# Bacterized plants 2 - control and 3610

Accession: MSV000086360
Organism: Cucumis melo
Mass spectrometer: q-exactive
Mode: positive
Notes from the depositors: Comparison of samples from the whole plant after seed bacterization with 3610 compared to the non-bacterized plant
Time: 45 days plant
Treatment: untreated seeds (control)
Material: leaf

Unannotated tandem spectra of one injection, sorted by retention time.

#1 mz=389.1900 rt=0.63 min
#1 85.029   1%
#2 121.028   69%
#3 165.055   20%
#4 182.081   100%

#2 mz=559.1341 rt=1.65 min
#1 98.976   11%
#2 116.986   3%
#3 143.002   3%
#4 170.997   12%
#5 189.008   12%
#6 201.007   8%
#7 219.018   100%
#8 237.008   3%
#9 237.028   89%
#10 285.028   15%
#11 303.039   15%
#12 315.038   3%
#13 333.050   24%
#14 351.060   50%
#15 381.085   3%
#16 513.128   8%
#17 531.139   4%
#18 559.131   9%

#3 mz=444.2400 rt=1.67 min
#1 115.112   2%
#2 152.071   9%
#3 166.087   7%
#4 182.081   31%
#5 194.081   73%
#6 198.077   2%
#7 200.091   2%
#8 212.092   100%
#9 243.114   1%
#10 271.108   11%
#11 288.120   1%
#12 299.102   2%
#13 317.114   6%
#14 326.726   1%
#15 335.125   1%
#16 363.154   13%
#17 381.168   8%
#18 399.177   11%

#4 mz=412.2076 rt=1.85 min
#1 229.097   13%
#2 243.113   10%
#3 245.092   16%
#4 250.165   3%
#5 257.091   8%
#6 259.108   4%
#7 271.108   91%
#8 273.124   1%
#9 281.092   25%
#10 287.103   45%
#11 288.122   2%
#12 289.118   9%
#13 299.102   41%
#14 305.113   16%
#15 317.113   31%
#16 331.126   2%
#17 335.124   100%
#18 349.140   4%

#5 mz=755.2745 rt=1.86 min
#1 313.116   31%
#2 339.096   3%
#3 357.106   68%
#4 389.132   100%

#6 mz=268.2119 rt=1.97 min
#1 75.010   6%
#2 85.029   13%
#3 103.075   13%
#4 120.080   7%
#5 180.102   8%
#6 223.155   8%
#7 240.243   7%
#8 250.145   7%
#9 260.302   6%
#10 262.971   6%
#11 268.212   100%

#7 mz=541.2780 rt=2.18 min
#1 78.051   2%
#2 121.064   3%
#3 139.087   100%
#4 157.097   3%
#5 175.063   2%
#6 219.092   5%
#7 283.129   9%
#8 301.140   18%
#9 363.133   14%
#10 495.173   11%

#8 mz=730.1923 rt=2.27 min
#1 85.936   4%
#2 120.044   100%
#3 121.028   5%
#4 138.055   16%
#5 152.071   4%
#6 182.082   22%
#7 194.081   19%
#8 212.091   10%
#9 213.095   7%
#10 243.962   4%
#11 282.096   6%
#12 299.055   6%
#13 329.066   19%
#14 353.067   9%
#15 431.101   7%
#16 443.136   6%
#17 461.432   5%
#18 493.239   6%

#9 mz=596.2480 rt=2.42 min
#1 100.076   4%
#2 136.076   8%
#3 147.045   5%
#4 164.071   5%
#5 259.110   6%
#6 287.102   46%
#7 305.113   58%
#8 313.070   4%
#9 329.114   23%
#10 355.055   4%
#11 357.108   100%
#12 366.654   4%
#13 373.971   4%
#14 389.134   22%
#15 457.144   4%
#16 564.932   4%

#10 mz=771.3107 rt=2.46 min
#1 138.092   2%
#2 166.087   3%
#3 182.081   17%
#4 226.108   100%
#5 271.109   2%
#6 285.083   2%
#7 303.131   6%
#8 307.853   2%
#9 315.134   3%
#10 319.128   2%
#11 332.137   7%
#12 333.144   28%
#13 351.155   3%
#14 371.124   3%
#15 442.121   2%
#16 506.196   3%
#17 552.196   7%
#18 582.213   2%

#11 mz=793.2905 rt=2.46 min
#1 162.053   3%
#2 179.055   14%
#3 180.063   22%
#4 248.089   100%
#5 379.091   2%
#6 405.163   15%
#7 546.156   2%

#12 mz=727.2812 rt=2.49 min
#1 79.926   4%
#2 138.092   7%
#3 166.086   6%
#4 182.082   5%
#5 206.080   6%
#6 301.117   17%
#7 303.131   5%
#8 315.098   15%
#9 317.038   5%
#10 319.129   18%
#11 347.124   100%
#12 391.088   6%
#13 399.118   6%
#14 481.763   5%
#15 552.203   30%
#16 570.211   37%

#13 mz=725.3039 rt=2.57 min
#1 152.071   20%
#2 166.086   15%
#3 172.039   13%
#4 182.081   27%
#5 194.081   100%
#6 200.092   4%
#7 204.066   95%
#8 212.092   95%
#9 259.107   5%
#10 283.107   5%
#11 301.118   14%
#12 315.133   7%
#13 319.129   11%
#14 323.103   3%
#15 325.118   14%
#16 333.145   11%
#17 357.145   13%
#18 508.209   3%

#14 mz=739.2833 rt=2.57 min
#1 136.075   8%
#2 194.081   6%
#3 259.108   8%
#4 271.107   19%
#5 285.124   8%
#6 287.103   9%
#7 299.101   8%
#8 301.118   7%
#9 313.118   14%
#10 317.114   6%
#11 319.130   7%
#12 335.124   24%
#13 340.107   8%
#14 341.114   44%
#15 345.145   21%
#16 371.126   6%
#17 373.140   100%
#18 405.165   7%

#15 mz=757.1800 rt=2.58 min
#1 147.044   100%
#2 163.039   77%
#3 182.082   21%
#4 194.082   19%
#5 212.092   22%
#6 283.060   26%
#7 299.055   29%
#8 313.070   37%
#9 329.066   51%
#10 337.069   21%
#11 353.066   20%
#12 367.082   12%
#13 379.080   10%
#14 383.075   10%
#15 415.103   10%
#16 431.097   13%
#17 433.112   12%
#18 449.109   9%

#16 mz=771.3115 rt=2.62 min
#1 119.049   8%
#2 147.044   100%
#3 182.082   6%
#4 194.081   6%
#5 212.092   7%
#6 291.087   6%
#7 313.070   30%
#8 339.089   4%
#9 343.082   49%
#10 353.103   4%
#11 367.082   21%
#12 379.083   4%
#13 397.092   9%
#14 409.092   7%
#15 427.101   7%
#16 445.113   10%
#17 463.124   10%
#18 464.182   5%

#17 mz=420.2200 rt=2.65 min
#1 110.096   3%
#2 135.081   3%
#3 138.091   4%
#4 148.040   15%
#5 166.050   5%
#6 166.087   15%
#7 177.127   3%
#8 204.066   40%
#9 205.160   3%
#10 223.133   4%
#11 223.170   4%
#12 255.113   10%
#13 273.123   16%
#14 283.108   13%
#15 301.118   100%
#16 319.129   9%
#17 343.129   40%
#18 375.154   4%

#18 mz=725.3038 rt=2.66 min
#1 138.091   4%
#2 152.071   19%
#3 166.086   17%
#4 172.039   13%
#5 182.081   32%
#6 194.081   96%
#7 200.092   4%
#8 204.066   100%
#9 212.092   89%
#10 259.108   4%
#11 283.108   7%
#12 301.118   15%
#13 315.134   7%
#14 319.129   10%
#15 323.102   4%
#16 325.118   16%
#17 333.145   11%
#18 357.145   13%

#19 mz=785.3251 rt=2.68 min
#1 136.076   5%
#2 182.081   6%
#3 204.066   10%
#4 205.069   5%
#5 226.108   100%
#6 227.111   14%
#7 291.134   5%
#8 303.134   20%
#9 315.132   8%
#10 319.130   11%
#11 331.130   9%
#12 332.136   10%
#13 333.144   16%
#14 339.096   7%
#15 349.140   7%
#16 371.125   11%
#17 534.189   8%
#18 564.198   6%

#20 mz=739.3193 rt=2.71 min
#1 152.070   1%
#2 165.079   1%
#3 166.086   2%
#4 172.039   3%
#5 182.081   4%
#6 200.092   2%
#7 204.066   26%
#8 226.108   100%
#9 325.119   1%
#10 333.144   16%
#11 351.155   3%
#12 357.145   4%

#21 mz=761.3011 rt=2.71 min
#1 148.037   7%
#2 162.053   3%
#3 179.055   100%
#4 180.063   15%
#5 222.074   3%
#6 226.047   1%
#7 226.108   2%
#8 248.089   75%
#9 321.121   2%
#10 379.127   6%
#11 380.135   15%
#12 405.164   10%
#13 530.192   1%
#14 536.201   2%
#15 761.301   21%

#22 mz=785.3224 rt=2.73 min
#1 136.076   9%
#2 182.081   9%
#3 226.108   100%
#4 285.087   7%
#5 303.134   25%
#6 311.102   11%
#7 315.133   12%
#8 319.129   16%
#9 331.131   13%
#10 332.138   14%
#11 333.144   34%
#12 339.097   15%
#13 343.129   11%
#14 349.138   15%
#15 371.124   35%
#16 403.150   14%
#17 534.187   7%
#18 671.236   7%

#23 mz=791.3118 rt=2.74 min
#1 148.037   7%
#2 162.053   1%
#3 179.055   100%
#4 180.063   18%
#5 222.075   1%
#6 226.108   2%
#7 248.089   81%
#8 377.111   4%
#9 378.118   3%
#10 405.162   11%
#11 674.452   1%
#12 759.281   5%
#13 791.311   9%

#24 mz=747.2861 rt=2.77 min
#1 179.056   21%
#2 234.074   24%
#3 243.088   4%
#4 299.076   5%
#5 317.090   15%
#6 339.096   7%
#7 361.080   100%
#8 391.148   3%
#9 393.106   13%
#10 473.157   3%
#11 483.177   2%
#12 518.153   5%
#13 527.165   3%
#14 559.192   4%
#15 639.244   5%
#16 683.233   10%
#17 715.259   22%
#18 747.286   51%

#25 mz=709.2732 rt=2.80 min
#1 138.091   8%
#2 166.086   12%
#3 265.097   8%
#4 293.092   7%
#5 295.107   5%
#6 311.102   15%
#7 321.087   7%
#8 323.103   9%
#9 337.083   4%
#10 338.090   7%
#11 339.098   100%
#12 357.109   13%
#13 369.108   5%
#14 371.124   20%
#15 495.165   12%
#16 504.177   9%
#17 536.203   10%
#18 552.197   4%

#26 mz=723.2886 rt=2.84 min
#1 138.091   8%
#2 166.086   7%
#3 192.102   11%
#4 220.097   14%
#5 315.097   24%
#6 341.114   22%
#7 347.124   16%
#8 368.101   26%
#9 369.109   100%
#10 387.119   8%
#11 400.126   12%
#12 401.135   51%
#13 508.170   6%
#14 517.161   7%
#15 518.169   7%
#16 534.187   31%
#17 549.187   22%
#18 566.214   50%

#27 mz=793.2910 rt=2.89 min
#1 148.036   5%
#2 179.055   100%
#3 190.048   2%
#4 234.073   9%
#5 248.052   9%
#6 249.061   21%
#7 263.076   8%
#8 264.085   32%
#9 361.930   2%
#10 404.121   10%
#11 419.143   41%
#12 547.179   2%

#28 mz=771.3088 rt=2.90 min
#1 166.085   2%
#2 167.058   3%
#3 172.040   11%
#4 177.054   2%
#5 182.081   24%
#6 194.082   2%
#7 200.092   2%
#8 204.066   59%
#9 209.069   2%
#10 220.097   3%
#11 224.092   52%
#12 242.103   100%
#13 244.893   2%
#14 319.128   2%
#15 333.144   3%
#16 357.146   11%
#17 431.144   2%
#18 575.442   2%

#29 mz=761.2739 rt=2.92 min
#1 179.055   21%
#2 329.089   18%
#3 331.070   15%
#4 346.094   16%
#5 347.102   18%
#6 363.096   20%
#7 390.083   41%
#8 391.090   55%
#9 421.099   17%
#10 422.109   38%
#11 423.117   41%
#12 482.170   45%
#13 541.182   35%
#14 558.185   14%
#15 572.201   15%
#16 573.209   39%
#17 578.175   100%
#18 729.273   27%

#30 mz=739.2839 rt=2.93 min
#1 138.092   8%
#2 166.087   8%
#3 281.092   7%
#4 295.108   12%
#5 325.118   6%
#6 339.099   10%
#7 341.114   20%
#8 367.092   11%
#9 368.101   62%
#10 369.108   100%
#11 387.119   8%
#12 399.119   99%
#13 400.127   61%
#14 401.134   15%
#15 475.139   21%
#16 534.188   35%
#17 566.214   26%
#18 582.210   23%

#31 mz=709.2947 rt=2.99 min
#1 166.087   16%
#2 204.066   15%
#3 311.103   18%
#4 323.103   12%
#5 325.119   11%
#6 339.098   99%
#7 339.135   22%
#8 355.130   17%
#9 357.109   13%
#10 367.129   42%
#11 371.124   22%
#12 488.182   15%
#13 495.164   12%
#14 504.177   12%
#15 520.209   100%
#16 536.204   15%
#17 552.236   32%
#18 627.246   15%

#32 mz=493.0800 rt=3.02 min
#1 85.029   2%
#2 120.966   1%
#3 139.015   1%
#4 160.998   5%
#5 179.008   12%
#6 185.042   1%
#7 196.974   14%
#8 237.006   1%
#9 243.084   10%
#10 255.016   37%
#11 261.095   9%
#12 272.953   1%
#13 272.982   20%
#14 341.061   4%
#15 417.069   28%
#16 493.077   100%

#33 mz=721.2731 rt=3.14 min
#1 136.076   7%
#2 164.071   64%
#3 202.087   3%
#4 306.096   4%
#5 323.105   6%
#6 325.118   3%
#7 351.098   31%
#8 369.108   53%
#9 401.134   21%
#10 462.166   3%
#11 472.152   3%
#12 488.182   10%
#13 504.177   4%
#14 514.159   9%
#15 532.173   40%
#16 546.186   8%
#17 564.198   100%
#18 621.198   4%

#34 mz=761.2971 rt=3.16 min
#1 156.847   6%
#2 164.082   5%
#3 167.137   6%
#4 178.970   7%
#5 361.116   8%
#6 437.127   7%
#7 525.146   11%
#8 546.221   34%
#9 546.707   7%
#10 555.002   7%
#11 557.175   11%
#12 572.201   100%
#13 578.177   9%
#14 604.224   23%
#15 653.248   7%
#16 729.273   28%
#17 761.302   29%

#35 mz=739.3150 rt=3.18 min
#1 152.071   41%
#2 166.087   23%
#3 182.081   11%
#4 215.108   14%
#5 295.073   9%
#6 297.087   10%
#7 310.096   9%
#8 328.106   11%
#9 338.090   28%
#10 341.075   10%
#11 355.093   10%
#12 356.100   100%
#13 369.109   12%
#14 374.111   33%
#15 388.125   11%
#16 518.190   12%
#17 550.219   59%
#18 582.247   43%

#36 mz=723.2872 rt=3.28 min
#1 136.076   3%
#2 173.097   3%
#3 248.092   7%
#4 278.066   3%
#5 280.119   7%
#6 287.102   5%
#7 301.118   4%
#8 305.113   4%
#9 306.097   12%
#10 325.119   4%
#11 329.151   3%
#12 357.145   10%
#13 448.187   4%
#14 474.166   4%
#15 502.162   6%
#16 506.192   4%
#17 534.188   24%
#18 566.214   100%

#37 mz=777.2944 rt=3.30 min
#1 298.067   11%
#2 302.100   31%
#3 314.062   20%
#4 315.071   8%
#5 329.087   39%
#6 330.095   11%
#7 341.111   22%
#8 393.068   11%
#9 425.095   100%
#10 440.120   22%
#11 459.174   20%
#12 574.180   19%
#13 588.194   6%
#14 596.186   26%
#15 606.206   70%
#16 620.220   6%
#17 621.232   39%
#18 777.292   64%

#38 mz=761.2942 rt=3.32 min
#1 76.027   3%
#2 145.101   5%
#3 160.076   16%
#4 173.096   17%
#5 187.112   6%
#6 215.107   14%
#7 233.119   6%
#8 234.074   19%
#9 263.104   6%
#10 322.793   4%
#11 519.365   3%
#12 543.218   13%
#13 558.245   15%
#14 613.299   39%
#15 613.705   3%
#16 657.282   27%
#17 717.311   39%
#18 761.298   100%

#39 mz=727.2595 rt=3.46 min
#1 172.073   18%
#2 331.069   13%
#3 332.077   12%
#4 347.101   17%
#5 390.083   10%
#6 391.090   26%
#7 421.101   26%
#8 480.153   51%
#9 495.178   18%
#10 496.189   9%
#11 512.180   17%
#12 524.143   25%
#13 539.167   52%
#14 556.169   42%
#15 570.185   61%
#16 571.193   57%
#17 572.202   9%
#18 727.259   100%

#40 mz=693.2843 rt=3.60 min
#1 150.091   28%
#2 204.066   63%
#3 300.110   20%
#4 309.123   9%
#5 311.103   15%
#6 318.121   26%
#7 323.103   14%
#8 339.097   100%
#9 339.135   30%
#10 355.129   13%
#11 357.109   12%
#12 367.129   55%
#13 371.124   23%
#14 488.182   10%
#15 495.163   12%
#16 504.213   97%
#17 520.209   10%
#18 536.241   23%

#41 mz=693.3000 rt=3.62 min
#1 150.092   26%
#2 172.040   5%
#3 204.066   34%
#4 265.098   7%
#5 309.123   12%
#6 311.102   12%
#7 318.122   7%
#8 339.098   70%
#9 339.135   26%
#10 355.128   15%
#11 357.110   5%
#12 367.129   63%
#13 371.123   14%
#14 472.187   14%
#15 476.217   5%
#16 504.212   100%
#17 522.222   7%
#18 536.237   30%

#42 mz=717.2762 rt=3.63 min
#1 100.099   4%
#2 148.037   5%
#3 166.196   5%
#4 179.055   62%
#5 272.089   8%
#6 273.097   10%
#7 298.755   4%
#8 299.076   7%
#9 300.086   14%
#10 311.098   5%
#11 379.089   34%
#12 411.115   6%
#13 429.163   83%
#14 566.175   22%
#15 676.233   6%
#16 717.276   100%

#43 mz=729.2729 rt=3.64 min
#1 179.055   11%
#2 332.077   41%
#3 347.100   44%
#4 369.106   10%
#5 390.083   10%
#6 391.090   100%
#7 422.109   13%
#8 423.116   43%
#9 482.170   12%
#10 497.191   11%
#11 526.160   8%
#12 540.174   13%
#13 541.182   12%
#14 558.184   10%
#15 572.201   16%
#16 573.206   9%
#17 579.183   8%
#18 697.248   9%

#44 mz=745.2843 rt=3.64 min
#1 215.107   4%
#2 353.158   4%
#3 391.172   4%
#4 439.086   4%
#5 457.091   4%
#6 466.173   5%
#7 525.186   11%
#8 527.225   6%
#9 542.250   5%
#10 557.216   4%
#11 574.178   17%
#12 578.176   3%
#13 597.305   27%
#14 641.294   18%
#15 685.357   100%
#16 701.319   29%
#17 713.277   4%
#18 745.278   52%

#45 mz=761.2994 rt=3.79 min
#1 94.915   5%
#2 117.158   4%
#3 188.817   4%
#4 201.047   5%
#5 311.325   4%
#6 329.088   5%
#7 332.077   17%
#8 335.979   5%
#9 347.101   21%
#10 369.106   10%
#11 391.090   100%
#12 423.118   45%
#13 572.202   25%
#14 722.686   5%
#15 761.293   33%

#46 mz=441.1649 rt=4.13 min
#1 80.965   3%
#2 166.883   3%
#3 345.084   23%
#4 349.115   7%
#5 359.100   5%
#6 377.111   81%
#7 381.142   5%
#8 395.120   4%
#9 409.137   100%
#10 441.170   8%

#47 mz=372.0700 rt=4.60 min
#1 98.984   100%
#2 174.992   34%
#3 251.000   19%
#4 327.008   6%

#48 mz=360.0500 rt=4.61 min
#1 98.984   100%
#2 174.992   25%
#3 176.989   15%
#4 251.000   7%
#5 252.998   16%
#6 329.005   9%

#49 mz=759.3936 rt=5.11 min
#1 81.070   1%
#2 85.029   1%
#3 86.097   9%
#4 97.028   2%
#5 105.070   1%
#6 125.000   6%
#7 133.100   1%
#8 184.073   100%
#9 185.077   16%
#10 315.193   3%
#11 371.220   1%
#12 467.189   17%
#13 533.273   8%
#14 759.393   71%

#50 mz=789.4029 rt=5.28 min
#1 83.085   4%
#2 84.035   4%
#3 86.096   19%
#4 86.865   4%
#5 91.054   4%
#6 184.074   100%
#7 185.077   8%
#8 199.874   5%
#9 418.457   5%
#10 481.205   17%
#11 549.269   8%
#12 597.719   5%
#13 721.372   5%
#14 789.405   91%

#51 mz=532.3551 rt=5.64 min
#1 77.051   1%
#2 213.076   2%
#3 263.048   16%
#4 319.109   39%
#5 375.172   100%
#6 431.235   47%
#7 487.298   25%
#8 532.355   28%

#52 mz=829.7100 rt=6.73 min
#1 83.086   5%
#2 97.101   5%
#3 151.076   24%
#4 165.091   8%
#5 271.133   7%
#6 281.117   7%
#7 283.133   12%
#8 284.105   15%
#9 285.112   30%
#10 287.128   8%
#11 297.112   9%
#12 299.128   100%
#13 301.143   9%
#14 549.394   4%
#15 550.402   13%
#16 563.410   22%
#17 565.427   12%
#18 829.708   47%

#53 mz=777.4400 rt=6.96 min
#1 81.070   4%
#2 95.086   5%
#3 99.957   3%
#4 111.981   3%
#5 112.999   4%
#6 134.982   5%
#7 188.062   3%
#8 319.186   3%
#9 331.262   24%
#10 387.290   15%
#11 665.433   100%
#12 745.383   4%
#13 777.429   25%

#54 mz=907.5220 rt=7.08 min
#1 85.868   3%
#2 167.013   3%
#3 262.198   3%
#4 446.047   3%
#5 495.162   11%
#6 496.172   14%
#7 541.209   7%
#8 569.203   100%
#9 597.198   16%
#10 597.287   3%
#11 628.221   20%
#12 629.223   27%
#13 748.958   4%
#14 769.315   4%
#15 815.260   4%

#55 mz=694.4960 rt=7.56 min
#1 78.027   2%
#2 109.046   2%
#3 282.782   3%
#4 293.931   3%
#5 327.079   10%
#6 345.352   2%
#7 383.140   27%
#8 439.204   47%
#9 461.951   2%
#10 495.266   100%
#11 551.329   46%
#12 607.391   42%
#13 663.447   20%

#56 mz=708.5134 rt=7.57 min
#1 134.981   4%
#2 327.078   14%
#3 383.141   32%
#4 439.204   59%
#5 495.266   100%
#6 551.329   56%
#7 596.474   3%
#8 607.392   57%
#9 663.455   41%

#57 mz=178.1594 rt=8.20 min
#1 88.022   5%
#2 90.948   1%
#3 91.054   1%
#4 113.964   3%
#5 115.979   1%
#6 119.049   6%
#7 131.974   13%
#8 135.103   1%
#9 141.959   1%
#10 149.120   1%
#11 149.985   4%
#12 159.969   1%
#13 178.159   100%

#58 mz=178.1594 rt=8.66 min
#1 88.022   6%
#2 91.054   7%
#3 113.988   1%
#4 119.049   19%
#5 121.088   1%
#6 122.023   1%
#7 131.974   4%
#8 135.104   1%
#9 149.120   1%
#10 159.969   1%
#11 160.076   1%
#12 178.159   100%
